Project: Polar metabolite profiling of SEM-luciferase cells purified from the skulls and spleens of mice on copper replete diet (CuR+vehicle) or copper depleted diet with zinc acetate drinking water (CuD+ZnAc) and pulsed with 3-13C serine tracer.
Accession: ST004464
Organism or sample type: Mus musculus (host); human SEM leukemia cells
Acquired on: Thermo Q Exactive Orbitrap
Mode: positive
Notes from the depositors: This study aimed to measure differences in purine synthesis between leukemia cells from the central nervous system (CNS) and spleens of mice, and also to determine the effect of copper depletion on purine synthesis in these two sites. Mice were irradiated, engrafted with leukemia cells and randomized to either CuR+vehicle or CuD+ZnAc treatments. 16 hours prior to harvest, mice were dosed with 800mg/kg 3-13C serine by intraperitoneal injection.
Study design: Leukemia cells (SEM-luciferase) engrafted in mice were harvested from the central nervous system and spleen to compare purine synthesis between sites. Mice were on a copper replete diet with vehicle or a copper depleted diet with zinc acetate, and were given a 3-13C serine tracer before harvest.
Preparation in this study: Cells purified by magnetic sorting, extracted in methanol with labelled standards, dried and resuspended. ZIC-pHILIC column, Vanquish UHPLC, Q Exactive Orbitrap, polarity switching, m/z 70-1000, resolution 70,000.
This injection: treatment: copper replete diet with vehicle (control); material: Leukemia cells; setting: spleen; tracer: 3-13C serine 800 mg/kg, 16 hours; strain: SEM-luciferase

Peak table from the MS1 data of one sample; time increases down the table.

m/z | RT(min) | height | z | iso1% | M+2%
316.234 | 3.54 | 2.1e5 | - | - | -
420.296 | 3.54 | 1.7e5 | - | - | -
421.312 | 3.54 | 1.4e5 | - | - | -
189.123 | 3.56 | 1.6e5 | - | - | -
150.112 | 3.58 | 8.7e5 | - | - | -
198.148 | 3.58 | 2.7e5 | - | - | -
345.215 | 3.58 | 2.5e5 | - | - | -
267.188 | 3.58 | 2.5e5 | - | - | -
384.203 | 3.58 | 2.0e5 | - | - | -
181.089 | 3.58 | 1.9e5 | - | - | -
174.112 | 3.58 | 1.8e5 | - | - | -
299.150 | 3.58 | 1.6e5 | - | - | -
814.943 | 3.58 | 1.6e5 | - | - | -
227.172 | 3.58 | 1.6e5 | - | - | -
350.141 | 3.58 | 1.3e5 | - | - | -
137.045 | 3.60 | 1.4e6 | 1 | 16 | -
283.069 | 3.60 | 2.4e5 | - | - | -
294.106 | 3.60 | 2.0e5 | - | - | -
103.131 | 3.60 | 1.6e5 | - | - | -
114.055 | 3.60 | 1.4e5 | - | - | -
229.150 | 3.62 | 1.1e6 | 1 | 17 | -
242.153 | 3.62 | 4.7e5 | - | - | -
730.505 | 3.62 | 2.0e5 | - | - | -
242.170 | 3.62 | 1.9e5 | - | - | -
219.131 | 3.62 | 1.6e5 | - | - | -
141.065 | 3.62 | 1.5e5 | - | - | -
143.081 | 3.64 | 9.4e5 | - | - | -
512.382 | 3.64 | 1.8e5 | - | - | -
297.123 | 3.64 | 1.8e5 | - | - | -
165.017 | 3.64 | 1.5e5 | - | - | -
242.207 | 3.64 | 1.5e5 | - | - | -
166.078 | 3.66 | 5.6e5 | - | - | -
171.076 | 3.66 | 1.7e5 | - | - | -
192.068 | 3.66 | 1.7e5 | - | - | -
290.259 | 3.66 | 1.5e5 | - | - | -
593.996 | 3.68 | 4.0e5 | - | - | -
324.275 | 3.68 | 1.6e5 | - | - | -
356.263 | 3.68 | 1.3e5 | - | - | -
120.075 | 3.70 | 4.4e5 | - | - | -
384.291 | 3.70 | 1.3e5 | - | - | -
